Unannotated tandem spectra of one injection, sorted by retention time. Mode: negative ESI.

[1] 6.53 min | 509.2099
#1 78.9547: 33.3
#2 154.0655: 100.0
#3 171.0009: 33.3
#4 176.0408: 33.3
#5 182.0895: 33.3
#6 244.0903: 33.3
#7 244.1078: 33.3
#8 258.1075: 66.7
#9 288.1095: 33.3
#10 331.1190: 66.7

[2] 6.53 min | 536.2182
#1 137.0359: 20.0
#2 154.0620: 60.0
#3 291.0985: 20.0
#4 329.1608: 40.0
#5 347.0592: 20.0
#6 351.1364: 100.0
#7 359.1704: 80.0
#8 360.0311: 20.0
#9 367.0315: 20.0

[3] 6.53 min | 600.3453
#1 154.0638: 49.0
#2 193.0341: 16.3
#3 195.0463: 16.3
#4 314.1971: 16.3
#5 331.1062: 16.3
#6 351.1259: 49.0
#7 359.1624: 32.7
#8 556.3152: 81.7
#9 557.3199: 32.7
#10 600.3475: 100.0

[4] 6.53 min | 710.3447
#1 359.1651: 34.7
#2 516.9873: 17.4
#3 555.0897: 17.4
#4 600.3130: 17.4
#5 600.3268: 17.4
#6 601.3221: 17.4
#7 680.3141: 17.4
#8 710.3430: 100.0

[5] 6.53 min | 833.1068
#1 656.0522: 100.0
#2 656.0811: 40.0
#3 657.0460: 20.0
#4 678.0107: 40.0
#5 678.0400: 60.0
#6 773.1002: 20.0

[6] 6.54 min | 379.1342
#1 89.0215: 32.3
#2 119.0316: 32.3
#3 131.0320: 64.6
#4 145.0586: 32.3
#5 154.0638: 100.0
#6 161.0478: 32.3
#7 184.0706: 48.5
#8 184.0839: 32.3
#9 193.0361: 48.5
#10 202.0809: 64.6

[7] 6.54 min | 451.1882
#1 78.9597: 20.0
#2 98.0199: 20.0
#3 101.0210: 20.0
#4 145.0942: 20.0
#5 154.0603: 100.0
#6 176.0427: 40.0
#7 244.1298: 80.0
#8 266.1080: 40.0
#9 274.1305: 40.0
#10 274.1584: 20.0

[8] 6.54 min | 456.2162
#1 70.0292: 25.0
#2 112.0395: 25.0
#3 145.0637: 50.0
#4 154.0603: 75.0
#5 176.0446: 50.0
#6 244.1276: 75.0
#7 269.1307: 50.0
#8 274.1445: 50.0
#9 299.1366: 50.0
#10 456.2155: 100.0

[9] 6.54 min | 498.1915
#1 137.0376: 4.6
#2 154.0603: 100.0
#3 155.0630: 7.0
#4 156.0672: 4.6
#5 343.1125: 9.3

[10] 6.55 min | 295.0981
#1 71.0133: 15.6
#2 71.0216: 15.6
#3 88.0379: 15.6
#4 107.0470: 23.4
#5 115.0052: 23.4
#6 136.0492: 15.6
#7 137.0343: 15.6
#8 154.0638: 100.0
#9 179.0778: 23.4
#10 180.0663: 23.4

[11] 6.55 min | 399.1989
#1 59.0122: 25.0
#2 84.0446: 25.0
#3 112.0440: 25.0
#4 113.0218: 25.0
#5 114.0519: 100.0
#6 114.0624: 50.0
#7 136.0508: 100.0
#8 154.0568: 75.0
#9 207.0954: 100.0
#10 283.1771: 50.0

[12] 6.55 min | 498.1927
#1 154.0638: 100.0
#2 343.1178: 6.1

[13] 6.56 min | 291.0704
#1 136.0508: 50.0
#2 154.0586: 100.0
#3 176.0427: 25.0
#4 178.0188: 25.0

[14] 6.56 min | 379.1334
#1 74.0274: 16.3
#2 85.0265: 16.3
#3 101.0267: 16.3
#4 113.0278: 32.7
#5 119.0300: 16.3
#6 127.0496: 32.7
#7 154.0620: 100.0
#8 202.0790: 32.7
#9 207.1237: 32.7
#10 343.1230: 32.7

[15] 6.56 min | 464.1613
#1 119.0346: 33.3
#2 154.0533: 33.3
#3 179.0458: 33.3
#4 184.0687: 33.3
#5 321.9908: 33.3
#6 347.1090: 33.3
#7 377.1412: 33.3
#8 404.1256: 33.3
#9 434.1419: 66.7
#10 464.1581: 100.0

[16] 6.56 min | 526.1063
#1 78.9535: 10.6
#2 300.0437: 31.8
#3 312.1432: 10.6
#4 323.0204: 21.2
#5 323.0305: 10.6
#6 333.0394: 10.6
#7 414.0754: 10.6
#8 433.2231: 10.6
#9 483.1014: 21.2
#10 526.1071: 100.0

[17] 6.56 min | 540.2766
#1 154.0603: 50.0
#2 210.9960: 50.0
#3 272.9546: 50.0
#4 303.0009: 50.0
#5 303.0180: 50.0
#6 323.0381: 100.0
#7 353.0796: 50.0
#8 376.0777: 50.0
#9 407.9962: 50.0
#10 526.1071: 100.0

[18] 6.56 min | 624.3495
#1 464.1460: 3.5
#2 540.2530: 3.5
#3 540.2759: 7.0
#4 563.2734: 3.5
#5 580.3317: 13.9
#6 624.3486: 100.0

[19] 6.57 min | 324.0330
#1 61.9924: 14.9
#2 70.0245: 29.8
#3 70.0351: 29.8
#4 78.9597: 14.9
#5 87.0086: 29.8
#6 101.9978: 14.9
#7 116.0336: 44.7
#8 143.0466: 100.0
#9 148.0096: 88.7
#10 154.0620: 29.8

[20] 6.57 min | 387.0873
#1 59.0143: 40.0
#2 110.0789: 20.0
#3 128.0302: 20.0
#4 129.0657: 20.0
#5 140.0093: 20.0
#6 143.0466: 40.0
#7 148.0045: 40.0
#8 150.0164: 20.0
#9 154.0654: 80.0
#10 210.0417: 100.0

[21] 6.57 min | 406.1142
#1 59.0133: 15.4
#2 61.9891: 100.0
#3 114.0503: 7.7
#4 128.0366: 15.4
#5 134.0423: 7.7
#6 154.0672: 15.4
#7 155.0612: 7.7
#8 237.0573: 7.7
#9 251.0565: 7.7
#10 283.1746: 15.4

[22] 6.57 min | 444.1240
#1 61.9902: 14.9
#2 87.0086: 100.0
#3 119.0346: 14.9
#4 129.0179: 22.3
#5 150.9990: 7.4
#6 154.0637: 74.2
#7 169.0111: 29.7
#8 170.0484: 7.4
#9 264.0557: 22.3
#10 267.0691: 22.3

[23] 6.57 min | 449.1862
#1 59.0176: 9.4
#2 100.0362: 30.6
#3 101.0690: 9.4
#4 119.0330: 18.9
#5 127.0543: 9.4
#6 154.0689: 9.4
#7 184.1105: 18.9
#8 210.0784: 18.9
#9 228.1004: 100.0
#10 449.1866: 58.3

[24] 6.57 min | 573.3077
#1 148.0370: 3.9
#2 148.0472: 3.9
#3 239.1453: 3.9
#4 241.1595: 11.7
#5 313.1442: 3.9
#6 381.1053: 7.8
#7 543.3041: 60.6
#8 544.2904: 15.6
#9 555.2747: 7.8
#10 573.3052: 100.0

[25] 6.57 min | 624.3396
#1 409.0638: 4.0
#2 543.2714: 12.1
#3 543.2975: 12.1
#4 544.2937: 4.0
#5 573.2783: 8.1
#6 573.3086: 12.1
#7 574.3082: 4.0
#8 580.3008: 8.1
#9 580.3246: 12.1
#10 624.3377: 100.0

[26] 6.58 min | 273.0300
#1 59.0122: 66.7
#2 102.0531: 66.7
#3 128.0334: 100.0
#4 144.0719: 66.7
#5 154.0585: 66.7
#6 170.0448: 33.3
#7 188.9368: 33.3
#8 210.0356: 33.3

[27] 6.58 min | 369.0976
#1 59.0100: 14.2
#2 72.9913: 14.2
#3 87.0073: 14.2
#4 89.0215: 14.2
#5 129.0179: 14.2
#6 134.0455: 100.0
#7 140.0160: 28.5
#8 154.0602: 71.2
#9 214.0397: 28.5
#10 214.0562: 42.7

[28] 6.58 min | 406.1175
#1 59.0143: 33.3
#2 61.9869: 66.7
#3 100.0376: 33.3
#4 119.0300: 33.3
#5 154.0654: 100.0
#6 176.0482: 33.3
#7 188.0590: 66.7
#8 195.0481: 100.0
#9 210.0315: 66.7

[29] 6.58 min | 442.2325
#1 101.0238: 33.3
#2 115.0489: 66.7
#3 154.0550: 33.3
#4 210.0315: 66.7
#5 242.1468: 33.3
#6 351.1099: 33.3
#7 383.0416: 100.0
#8 398.1984: 66.7
#9 401.0410: 33.3

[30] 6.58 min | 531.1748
#1 89.0228: 33.3
#2 207.0609: 33.3
#3 351.1125: 100.0
#4 369.1070: 33.3
#5 389.0103: 33.3
#6 431.0467: 33.3
#7 441.1435: 33.3
#8 443.2503: 33.3
#9 449.0109: 33.3
#10 449.1896: 66.7

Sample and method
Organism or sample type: Homo sapiens
Acquired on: ABI Sciex 6600 TripleTOF
Material: Cultured cells
Strain: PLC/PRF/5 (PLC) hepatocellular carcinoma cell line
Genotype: wild type
Sample: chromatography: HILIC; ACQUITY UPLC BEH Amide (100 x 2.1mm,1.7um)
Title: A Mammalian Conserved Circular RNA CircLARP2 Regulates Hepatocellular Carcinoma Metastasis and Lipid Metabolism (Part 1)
